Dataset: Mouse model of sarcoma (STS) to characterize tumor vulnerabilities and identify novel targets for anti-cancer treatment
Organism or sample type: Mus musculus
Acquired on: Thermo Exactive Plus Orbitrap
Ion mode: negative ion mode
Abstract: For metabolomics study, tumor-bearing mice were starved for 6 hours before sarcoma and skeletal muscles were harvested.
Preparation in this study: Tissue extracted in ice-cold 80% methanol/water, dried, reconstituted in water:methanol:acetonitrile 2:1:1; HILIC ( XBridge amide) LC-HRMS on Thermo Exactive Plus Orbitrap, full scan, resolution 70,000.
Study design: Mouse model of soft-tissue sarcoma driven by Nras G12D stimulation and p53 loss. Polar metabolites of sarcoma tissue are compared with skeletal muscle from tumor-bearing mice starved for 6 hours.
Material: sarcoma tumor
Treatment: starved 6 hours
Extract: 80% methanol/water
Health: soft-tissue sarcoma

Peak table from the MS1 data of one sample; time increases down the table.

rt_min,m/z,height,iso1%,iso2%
7.09,100.041,1.2e4,-,-
7.09,238.990,1.2e4,-,-
7.09,224.981,7.9e3,-,-
7.09,198.044,7.7e3,-,-
7.11,179.056,2.7e5,7,-
7.11,328.108,1.7e5,14,-
7.11,230.047,1.7e5,8,-
7.11,215.033,1.5e5,9,31
7.11,165.040,1.4e5,6,-
7.11,176.093,1.1e5,8,-
7.11,156.991,1.1e5,-,-
7.11,159.015,1.0e5,13,14
7.11,306.033,7.1e4,-,-
7.11,187.109,7.0e4,-,-
7.11,319.077,4.7e4,-,-
7.11,155.010,4.4e4,-,-
7.11,188.036,4.3e4,-,-
7.11,290.056,4.2e4,-,-
7.11,203.104,4.0e4,-,-
7.11,369.134,2.7e4,-,-
7.11,126.056,2.5e4,-,-
7.11,264.023,2.3e4,-,-
7.11,196.073,2.2e4,-,-
7.11,246.021,2.1e4,-,-
7.11,102.056,1.9e4,-,-
7.11,206.002,1.7e4,-,-
7.11,253.119,1.6e4,-,-
7.11,167.014,1.6e4,-,-
7.11,222.012,1.6e4,-,-
7.11,149.041,1.4e4,-,-
7.11,140.035,1.3e4,-,-
7.11,189.003,1.3e4,-,-
7.11,235.076,1.3e4,-,-
7.11,265.123,1.3e4,-,-
7.11,233.078,1.1e4,-,-
7.11,324.073,1.1e4,-,-
7.11,414.126,1.0e4,-,-
7.11,216.031,1.0e4,-,-
7.11,171.006,1.0e4,-,-
7.11,232.026,9.3e3,-,-
7.11,173.093,8.8e3,-,-
7.11,227.005,8.7e3,-,-
7.11,315.094,8.6e3,-,-
7.11,270.040,7.8e3,-,-
7.13,174.992,3.1e5,-,-
7.13,202.987,6.1e4,-,-
7.13,236.992,5.6e4,-,-
7.13,221.093,4.9e4,-,-
7.13,241.012,4.4e4,-,-
7.13,320.092,3.8e4,-,-
7.13,113.024,3.5e4,-,-
7.13,299.007,3.0e4,-,-
7.13,166.013,2.8e4,-,-
7.13,132.982,2.5e4,-,-
7.13,234.976,1.9e4,-,-
7.13,283.029,1.8e4,-,-
7.13,196.002,1.7e4,-,-
7.13,252.970,1.6e4,-,-
7.13,366.104,1.5e4,-,-
7.13,143.021,1.3e4,-,-
7.13,209.067,1.3e4,-,-
7.13,144.067,1.2e4,-,-
7.13,360.036,1.1e4,-,-
7.13,213.124,1.1e4,-,-
7.13,359.015,1.0e4,-,-
7.13,374.993,9.2e3,-,-
7.13,177.040,7.7e3,-,-
7.13,153.067,7.5e3,-,-
7.13,309.193,7.3e3,-,-
7.16,335.050,1.4e5,-,-
7.16,290.088,1.3e5,-,-
7.16,227.140,1.2e5,12,-
7.16,272.054,1.1e5,-,-
7.16,211.001,1.1e5,-,-
7.16,116.035,7.6e4,-,-
7.16,220.996,6.2e4,-,-
7.16,211.039,5.0e4,-,-
7.16,232.975,4.7e4,-,-
7.16,168.018,4.2e4,-,-
7.16,253.093,4.0e4,-,-
7.16,236.078,3.9e4,-,-
7.16,347.040,3.3e4,-,-
7.16,195.045,3.3e4,-,-
7.16,307.067,2.7e4,-,-
7.16,252.066,2.1e4,-,-
7.16,313.114,1.9e4,-,-
7.16,193.036,1.8e4,-,-
7.16,238.050,1.6e4,-,-
7.16,236.971,8.5e3,-,-
7.16,158.046,8.2e3,-,-
7.18,347.113,2.5e5,-,-
7.18,128.035,1.7e5,-,-
7.18,290.020,1.5e5,-,-
7.18,165.005,1.5e5,-,-
7.18,323.079,6.6e4,-,-
7.18,247.014,3.4e4,-,-
7.18,251.103,2.3e4,-,-
7.18,306.041,1.7e4,-,-
7.20,266.019,3.4e5,-,-
7.20,206.010,3.4e5,-,-
